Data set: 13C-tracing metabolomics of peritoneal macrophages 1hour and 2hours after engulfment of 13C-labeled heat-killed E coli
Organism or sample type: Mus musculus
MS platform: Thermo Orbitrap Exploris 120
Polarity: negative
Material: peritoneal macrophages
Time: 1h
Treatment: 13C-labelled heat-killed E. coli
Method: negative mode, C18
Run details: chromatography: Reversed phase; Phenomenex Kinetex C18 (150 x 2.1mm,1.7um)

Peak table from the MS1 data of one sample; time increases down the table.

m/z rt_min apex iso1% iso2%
837.548 3.52 7.4e4 - -
699.980 3.52 6.5e4 - -
120.032 3.52 4.5e5 - -
83.025 3.52 3.6e5 - -
91.317 3.52 2.1e5 - -
773.634 3.52 1.9e5 - -
818.527 3.52 1.4e5 - -
595.370 3.52 1.3e5 - -
176.884 3.52 8.9e4 - -
174.840 3.52 8.4e4 - -
525.374 3.53 3.6e5 46 -
740.519 3.53 1.1e5 - -
845.631 3.53 8.7e4 - -
311.981 3.53 7.9e4 - -
785.670 3.53 7.4e4 - -
777.564 3.53 3.8e5 - -
824.577 3.53 2.0e5 - -
726.544 3.53 1.4e5 - -
306.197 3.53 1.3e5 - -
128.035 3.53 1.3e5 - -
110.899 3.53 1.3e5 - -
536.406 3.53 1.2e5 - -
371.138 3.53 1.1e5 - -
160.943 3.53 1.0e5 - -
199.007 3.53 9.9e4 - -
769.535 3.53 8.8e4 - -
91.816 3.53 8.8e4 - -
438.308 3.53 8.1e4 - -
509.386 3.54 3.6e5 - -
389.326 3.54 2.3e5 - -
732.439 3.54 2.1e5 - -
581.401 3.54 2.0e5 - -
591.343 3.54 1.2e5 - -
75.506 3.54 1.1e5 - -
868.563 3.54 1.0e5 - -
147.019 3.54 9.7e4 - -
119.947 3.54 9.1e4 - -
277.057 3.54 8.3e4 - -
775.549 3.54 6.6e5 - -
681.553 3.54 2.6e5 - -
701.535 3.54 1.1e5 - -
339.231 3.54 1.0e5 - -
802.556 3.54 8.4e4 - -
299.044 3.54 7.4e4 - -
411.288 3.55 1.2e5 - -
315.254 3.55 1.1e5 - -
158.912 3.55 1.0e5 - -
342.173 3.55 6.5e5 - -
367.246 3.55 2.4e5 - -
844.563 3.55 2.0e5 - -
256.846 3.55 9.5e4 - -
583.398 3.55 7.1e4 - -
754.552 3.55 1.6e5 - -
797.556 3.55 1.5e5 - -
824.647 3.55 1.3e5 - -
817.579 3.55 1.1e5 - -
171.048 3.55 8.1e4 - -
898.490 3.56 1.3e5 - -
806.584 3.56 9.6e4 - -
521.220 3.56 6.7e4 - -
712.486 3.56 6.7e4 - -
751.585 3.56 6.4e5 - -
96.922 3.56 2.2e5 - -
367.249 3.56 1.2e5 - -
365.238 3.56 9.8e4 - -
395.239 3.56 8.1e4 - -
444.260 3.56 7.1e4 - -
437.305 3.57 3.1e5 - -
539.390 3.57 1.4e5 - -
753.590 3.57 1.3e5 - -
677.530 3.57 8.3e4 - -
546.239 3.57 7.8e4 - -
176.884 3.57 1.0e5 - -
817.535 3.58 3.4e5 - -
823.645 3.58 2.7e5 - -
91.317 3.58 1.9e5 - -
423.145 3.58 1.4e5 - -
343.220 3.58 1.3e5 - -
121.030 3.58 1.1e5 - -
402.164 3.58 1.0e5 - -
692.540 3.58 6.2e4 - -
365.253 3.58 3.8e5 - -
523.350 3.58 3.2e5 - -
127.341 3.58 1.5e5 - -
794.548 3.58 1.1e5 - -
589.518 3.58 9.6e4 - -
848.454 3.58 7.7e4 - -
567.536 3.59 5.9e5 40 -
118.933 3.59 5.8e5 - -
349.091 3.59 4.0e5 - -
589.469 3.59 3.8e5 41 -
341.223 3.59 3.3e5 - -
329.270 3.59 3.2e5 - -
68.174 3.59 2.5e5 - -
80.002 3.59 1.4e5 - -
796.563 3.59 1.3e5 - -
630.370 3.59 1.0e5 - -
443.232 3.59 9.1e4 - -
284.263 3.59 8.6e4 - -
755.550 3.59 7.6e4 - -
715.424 3.59 6.5e4 - -
445.372 3.59 6.3e5 28 -
669.299 3.59 2.9e5 54 -
433.167 3.59 2.5e5 - -
733.434 3.59 2.0e5 - -
509.342 3.59 1.8e5 - -
402.142 3.59 1.4e5 - -
70.816 3.59 1.3e5 - -
817.623 3.59 1.3e5 66 -
869.566 3.59 8.0e4 - -
821.546 3.59 7.2e4 - -
276.054 3.60 4.7e5 - -
649.518 3.60 1.7e5 - -
691.537 3.60 1.6e5 - -
381.240 3.60 1.5e5 - -
481.115 3.60 1.0e5 - -
650.306 3.60 7.6e4 - -
661.359 3.60 7.1e4 - -
217.854 3.60 4.0e5 - -
214.859 3.60 1.9e5 - -
798.559 3.60 1.4e5 57 -
591.333 3.60 1.3e5 - -
407.060 3.60 1.2e5 - -
759.662 3.60 1.2e5 - -
237.098 3.60 1.2e5 - -
834.527 3.60 1.2e5 - -
825.580 3.60 1.1e5 - -
381.249 3.60 9.7e4 - -
457.275 3.60 7.5e4 - -
821.649 3.60 4.1e5 - -
160.937 3.60 2.2e5 - -
415.211 3.60 1.1e5 - -
348.095 3.60 9.8e4 - -
580.360 3.60 8.3e4 - -
345.174 3.60 8.3e4 - -
420.153 3.61 2.6e5 - -
351.231 3.61 1.4e5 - -
96.020 3.61 9.5e4 - -
842.465 3.61 7.3e4 - -
444.261 3.61 1.5e5 - -
218.852 3.61 9.7e4 - -
659.379 3.62 2.9e5 - -
153.871 3.62 9.4e4 - -
842.548 3.62 2.0e5 - -
344.170 3.62 1.7e5 - -
222.125 3.62 9.9e4 - -
725.531 3.62 9.0e4 - -
569.344 3.62 8.2e4 - -
536.406 3.63 1.0e5 - -
337.018 3.63 1.0e5 - -
70.946 3.63 7.3e4 - -
501.248 3.63 6.6e4 - -
114.949 3.63 2.8e5 - -
656.459 3.63 2.7e5 - -
160.937 3.63 2.1e5 - -
93.021 3.63 2.0e5 - -
309.280 3.63 1.8e5 - -
736.531 3.63 1.4e5 - -
573.323 3.63 1.4e5 - -
774.636 3.63 1.3e5 - -
738.520 3.63 1.2e5 - -
779.573 3.63 1.2e5 - -
725.497 3.63 9.1e4 - -
824.499 3.63 8.1e4 - -
236.096 3.63 7.5e4 - -
671.298 3.63 7.4e4 - -
365.250 3.64 4.3e5 - -
841.535 3.64 1.4e5 - -
734.435 3.64 1.1e5 - -
740.500 3.64 6.7e4 - -
112.015 3.64 8.4e4 - -
418.344 3.64 7.8e4 - -
848.453 3.64 6.3e4 - -
80.917 3.64 5.6e5 - -
537.394 3.64 3.0e5 - -
91.317 3.64 1.8e5 - -
682.546 3.64 1.1e5 - -
800.537 3.64 8.7e4 - -
876.485 3.64 7.5e4 - -
279.047 3.65 5.6e5 - -
734.534 3.65 3.3e5 - -
511.334 3.65 1.2e5 - -
151.874 3.65 1.1e5 - -
341.161 3.65 1.1e5 - -
677.530 3.65 1.1e5 - -
315.254 3.65 9.7e4 - -
794.549 3.65 8.3e4 - -
705.581 3.65 1.2e5 - -
147.019 3.65 9.7e4 - -
547.235 3.65 8.3e4 - -
351.087 3.65 8.0e4 - -
367.246 3.66 2.2e5 - -
468.290 3.66 1.9e5 - -
791.403 3.66 9.9e4 - -
444.261 3.66 9.4e4 - -
369.268 3.66 4.4e5 - -
535.413 3.66 2.4e5 - -
278.050 3.66 2.0e5 - -
753.549 3.66 1.3e5 - -
845.632 3.66 1.1e5 - -
445.256 3.66 1.1e5 - -
371.138 3.66 1.0e5 - -
630.369 3.66 8.0e4 - -
389.293 3.67 2.5e5 - -
740.520 3.67 1.2e5 - -
411.234 3.67 1.2e5 - -
505.206 3.67 1.2e5 - -
160.943 3.67 1.1e5 - -
361.278 3.67 2.0e5 - -
851.472 3.67 1.3e5 - -
461.349 3.67 1.1e5 - -
778.570 3.67 1.1e5 - -
867.467 3.67 7.5e4 - -
526.203 3.67 7.0e4 - -
367.269 3.68 6.8e5 - -
759.509 3.68 1.9e5 - -
377.298 3.68 1.9e5 - -
538.396 3.68 1.3e5 - -
641.572 3.68 7.1e4 - -
467.287 3.68 6.5e5 - -
99.926 3.68 4.2e5 - -
453.271 3.68 3.2e5 - -
174.887 3.68 2.8e5 - -
160.937 3.68 2.2e5 - -
849.643 3.68 2.2e5 - -
127.341 3.68 1.4e5 - -
580.360 3.68 1.2e5 - -
365.164 3.69 3.5e5 - -
735.538 3.69 1.7e5 - -
521.387 3.69 1.5e5 - -
866.465 3.69 1.4e5 - -
248.582 3.69 1.0e5 - -
93.001 3.69 1.0e5 - -
174.042 3.69 8.9e4 - -
569.314 3.69 7.9e4 - -
794.527 3.69 3.5e5 57 -
299.044 3.69 1.6e5 - -
378.294 3.69 1.3e5 - -
467.232 3.69 1.3e5 - -
509.342 3.69 1.1e5 - -
754.575 3.69 1.1e5 - -
539.326 3.69 1.0e5 - -
256.846 3.69 1.0e5 - -
178.067 3.69 9.3e4 - -
329.288 3.69 4.1e5 28 -
579.358 3.69 2.8e5 - -
700.529 3.69 2.3e5 - -
840.532 3.69 2.1e5 - -
686.973 3.69 1.7e5 57 -
268.059 3.69 1.5e5 - -
785.670 3.69 1.0e5 - -
779.573 3.69 8.6e4 - -
215.033 3.69 7.7e4 - -
291.067 3.69 7.7e4 - -
816.532 3.70 6.3e5 - -
818.549 3.70 4.9e5 51 39
287.994 3.70 4.9e5 - -
425.186 3.70 4.7e5 - -
594.376 3.70 3.8e5 - -
535.402 3.70 3.8e5 - -
790.539 3.70 3.3e5 49 -
774.545 3.70 2.8e5 - -
699.478 3.70 2.6e5 80 -
306.201 3.70 2.3e5 - -
712.487 3.70 2.2e5 59 -
140.986 3.70 1.7e5 - -
698.973 3.70 1.6e5 - -
795.574 3.70 1.5e5 - -
845.567 3.70 1.4e5 - -
868.563 3.70 1.4e5 - -
843.551 3.70 1.4e5 - -
465.307 3.70 1.1e5 - -
551.363 3.70 1.1e5 - -
680.973 3.70 1.1e5 - -
806.584 3.70 1.0e5 - -
819.616 3.70 1.0e5 - -
900.506 3.70 9.8e4 - -
187.061 3.70 9.6e4 - -
383.257 3.70 9.1e4 - -
740.635 3.70 8.7e4 - -
83.394 3.70 7.8e4 - -
128.035 3.70 4.0e5 - -
241.073 3.70 3.7e5 - -
874.491 3.70 2.5e5 56 -
792.554 3.70 2.4e5 55 -
87.009 3.70 2.1e5 - -
772.529 3.70 2.1e5 - -
611.329 3.70 1.7e5 - -
819.496 3.70 1.6e5 56 -
375.070 3.70 1.5e5 - -
929.606 3.70 1.4e5 - -
685.463 3.70 1.2e5 111 -
673.481 3.70 1.1e5 - -
161.100 3.70 1.1e5 - -
516.323 3.70 1.1e5 - -
827.563 3.70 1.0e5 - -
738.629 3.70 8.7e4 - -
865.580 3.70 8.5e4 - -
185.082 3.70 8.3e4 - -
301.095 3.70 7.7e4 - -
784.513 3.70 7.3e4 - -
88.004 3.71 5.5e5 - -
103.040 3.71 5.4e5 - -
728.560 3.71 5.2e5 43 -
285.083 3.71 3.3e5 - -
547.422 3.71 2.8e5 32 -
747.566 3.71 2.7e5 33 -
94.981 3.71 2.7e5 - -
846.622 3.71 2.6e5 - -
331.284 3.71 2.5e5 - -
407.266 3.71 2.4e5 - -
611.384 3.71 2.3e5 56 -
734.498 3.71 2.3e5 - -
686.470 3.71 2.0e5 - -
161.046 3.71 1.9e5 - -
808.505 3.71 1.9e5 - -
866.591 3.71 1.7e5 66 -
868.607 3.71 1.4e5 - -
832.607 3.71 1.4e5 - -
850.491 3.71 1.4e5 - -
701.534 3.71 1.4e5 - -
850.647 3.71 1.4e5 - -
740.538 3.71 1.3e5 - -
403.325 3.71 1.2e5 - -
470.152 3.71 1.2e5 - -
237.098 3.71 1.2e5 - -
845.675 3.71 1.2e5 - -
87.393 3.71 8.9e4 - -
281.249 3.71 8.6e4 - -
145.033 3.71 8.4e4 - -
443.142 3.71 6.1e4 - -
847.647 3.71 6.8e5 61 -
760.513 3.71 6.7e5 47 -
165.019 3.71 6.1e5 - -
130.957 3.71 5.7e5 - -
836.545 3.71 5.1e5 59 -
834.529 3.71 5.0e5 69 -
232.925 3.71 4.5e5 - -
871.691 3.71 3.9e5 53 -
842.592 3.71 3.6e5 52 -
101.024 3.71 3.3e5 - -
401.131 3.71 3.2e5 - -
75.009 3.71 3.2e5 - -
389.326 3.71 2.9e5 - -
802.560 3.71 2.7e5 64 -
172.958 3.71 2.6e5 - -
673.463 3.71 2.6e5 81 -
794.570 3.71 2.5e5 - -
831.967 3.71 2.4e5 66 -
341.109 3.71 2.4e5 - -
724.529 3.71 2.3e5 - -
844.606 3.71 2.1e5 - -
617.482 3.71 2.0e5 58 -
132.954 3.71 2.0e5 - -
200.986 3.71 2.0e5 - -
762.530 3.71 2.0e5 - -
680.471 3.71 1.9e5 - -
72.993 3.71 1.7e5 - -
804.612 3.71 1.7e5 - -
353.032 3.71 1.7e5 - -
857.676 3.71 1.6e5 70 -
159.066 3.71 1.5e5 - -
459.045 3.71 1.5e5 - -
281.129 3.71 1.4e5 - -
392.317 3.71 1.4e5 - -
97.328 3.71 1.3e5 - -
536.406 3.71 1.3e5 - -
782.497 3.71 1.3e5 - -
461.349 3.71 1.0e5 - -
687.980 3.71 1.0e5 - -
758.497 3.71 9.9e4 - -
759.617 3.71 9.2e4 - -
288.072 3.71 8.7e4 - -
824.498 3.71 7.5e4 - -
389.294 3.72 3.0e5 - -
377.299 3.72 2.8e5 - -
821.629 3.72 2.0e5 - -
208.935 3.72 2.0e5 - -
828.573 3.72 2.0e5 - -
843.989 3.72 1.7e5 139 -
435.044 3.72 1.6e5 - -
864.575 3.72 1.6e5 - -
306.197 3.72 1.5e5 - -
558.333 3.72 1.5e5 - -
121.030 3.72 1.5e5 - -
145.051 3.72 1.5e5 - -
387.115 3.72 1.4e5 - -
826.559 3.72 1.3e5 - -
852.488 3.72 1.3e5 - -
173.046 3.72 1.0e5 - -
313.114 3.72 9.8e4 - -
389.331 3.72 9.4e4 - -
215.092 3.72 8.9e4 - -
170.046 3.72 8.3e4 - -
377.290 3.72 6.8e5 - -
761.581 3.72 6.0e5 53 -
687.579 3.72 2.8e5 46 -
449.294 3.72 2.8e5 29 -
160.936 3.72 2.7e5 - -
173.082 3.72 2.6e5 - -
